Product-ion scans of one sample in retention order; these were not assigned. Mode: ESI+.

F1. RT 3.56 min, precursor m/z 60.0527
54.006 (1), 60.053 (100)

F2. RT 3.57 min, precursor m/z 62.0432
53.507 (2), 59.521 (4), 62.043 (100)

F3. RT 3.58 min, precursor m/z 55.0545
51.023 (2), 53.003 (16), 53.039 (40), 55.055 (100)

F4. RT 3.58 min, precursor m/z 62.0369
56.277 (5), 59.450 (5), 59.521 (4), 62.037 (100)

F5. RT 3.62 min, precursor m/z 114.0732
68.050 (2), 72.081 (6), 72.937 (100), 73.047 (5), 86.071 (3), 90.948 (66), 91.057 (22), 108.958 (17)

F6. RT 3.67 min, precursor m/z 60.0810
54.006 (1), 60.081 (100)

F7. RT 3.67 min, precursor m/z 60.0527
59.930 (2), 59.990 (1), 60.045 (63), 60.053 (100), 60.081 (51)

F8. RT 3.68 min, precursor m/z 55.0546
51.023 (2), 53.003 (14), 53.039 (36), 55.055 (100)

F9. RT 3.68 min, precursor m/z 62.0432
59.522 (4), 62.043 (100)

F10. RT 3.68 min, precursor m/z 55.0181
51.023 (3), 53.003 (52), 53.039 (100), 55.018 (15)

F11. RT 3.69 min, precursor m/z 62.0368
62.032 (25), 62.037 (61), 62.043 (100)

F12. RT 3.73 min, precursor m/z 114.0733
72.081 (4), 72.937 (100), 73.047 (5), 86.071 (2), 90.948 (63), 91.057 (20), 108.958 (17)

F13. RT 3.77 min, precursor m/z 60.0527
59.931 (2), 60.045 (63), 60.053 (100), 60.081 (52)

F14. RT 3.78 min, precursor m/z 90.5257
55.935 (3), 61.011 (3), 62.990 (4), 65.039 (4), 71.929 (9), 72.081 (13), 72.937 (100), 73.047 (20), 79.021 (5), 81.000 (4)

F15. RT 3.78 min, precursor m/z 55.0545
51.023 (1), 53.003 (16), 53.039 (35), 55.055 (100)

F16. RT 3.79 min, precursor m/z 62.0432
59.199 (3), 62.043 (100)

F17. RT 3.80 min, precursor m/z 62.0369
53.794 (3), 58.531 (4), 59.521 (5), 62.037 (100)

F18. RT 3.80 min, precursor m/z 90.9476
55.935 (4), 61.011 (4), 62.990 (5), 65.039 (5), 72.937 (100), 73.047 (28), 79.021 (9), 81.000 (6), 90.948 (63)

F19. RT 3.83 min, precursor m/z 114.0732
72.081 (5), 72.937 (100), 73.047 (5), 75.995 (9), 77.992 (9), 86.071 (3), 90.948 (60), 91.057 (25), 108.958 (17)

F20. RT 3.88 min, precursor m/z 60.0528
54.006 (1), 56.943 (1), 60.053 (100)

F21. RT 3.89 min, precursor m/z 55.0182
51.023 (4), 53.003 (44), 53.039 (100), 55.018 (13)

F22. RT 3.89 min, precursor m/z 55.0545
51.023 (2), 53.003 (17), 53.039 (36), 55.055 (100)

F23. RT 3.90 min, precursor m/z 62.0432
56.050 (3), 59.521 (5), 62.043 (100)

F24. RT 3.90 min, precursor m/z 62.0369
54.435 (4), 59.438 (4), 59.487 (5), 59.521 (6), 62.037 (100)

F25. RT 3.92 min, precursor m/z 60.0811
53.916 (2), 54.006 (2), 55.067 (2), 60.081 (100)

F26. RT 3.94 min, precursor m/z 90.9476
55.935 (4), 61.011 (3), 62.990 (5), 65.039 (4), 72.937 (100), 73.047 (21), 79.021 (7), 81.000 (4), 90.948 (69)

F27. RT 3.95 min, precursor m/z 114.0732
72.081 (5), 72.937 (100), 73.047 (5), 75.995 (4), 77.992 (3), 86.071 (2), 90.948 (64), 91.057 (23), 108.958 (17)

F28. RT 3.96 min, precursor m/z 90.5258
55.935 (2), 61.011 (2), 62.990 (4), 65.039 (5), 71.929 (8), 72.081 (14), 72.937 (100), 73.047 (28), 79.021 (9), 81.000 (6)

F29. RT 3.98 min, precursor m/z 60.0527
54.006 (1), 60.053 (100)

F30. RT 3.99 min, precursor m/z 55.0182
51.023 (5), 53.003 (38), 53.039 (100), 55.018 (21)

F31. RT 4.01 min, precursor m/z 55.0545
51.023 (2), 53.003 (18), 53.039 (38), 55.055 (100)

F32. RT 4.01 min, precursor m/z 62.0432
54.969 (3), 58.193 (3), 62.043 (100)

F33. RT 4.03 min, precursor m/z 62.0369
50.243 (4), 52.112 (4), 53.539 (4), 57.296 (4), 58.972 (4), 59.010 (4), 62.037 (100)

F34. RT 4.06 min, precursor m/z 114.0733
72.081 (4), 72.937 (100), 73.047 (4), 86.071 (2), 90.948 (62), 91.057 (20), 108.958 (17)

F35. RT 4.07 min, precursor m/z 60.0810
54.006 (3), 60.081 (100)

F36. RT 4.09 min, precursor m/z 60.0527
54.006 (1), 60.053 (100)

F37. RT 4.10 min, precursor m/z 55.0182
51.023 (5), 53.003 (48), 53.039 (100), 55.018 (22)

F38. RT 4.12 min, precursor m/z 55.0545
51.023 (2), 53.003 (17), 53.014 (2), 53.039 (39), 55.055 (100)

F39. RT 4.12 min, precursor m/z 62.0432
57.458 (2), 62.043 (100)

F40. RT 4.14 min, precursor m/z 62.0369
52.676 (4), 55.399 (4), 59.521 (6), 62.037 (100)

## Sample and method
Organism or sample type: Homo sapiens
Preparation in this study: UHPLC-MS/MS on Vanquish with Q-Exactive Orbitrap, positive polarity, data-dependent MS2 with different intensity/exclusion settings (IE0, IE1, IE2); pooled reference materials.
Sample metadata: material: serum (reference material SRM 971); method: LC-MS/MS positive, data-dependent MS2 setting IE1
Data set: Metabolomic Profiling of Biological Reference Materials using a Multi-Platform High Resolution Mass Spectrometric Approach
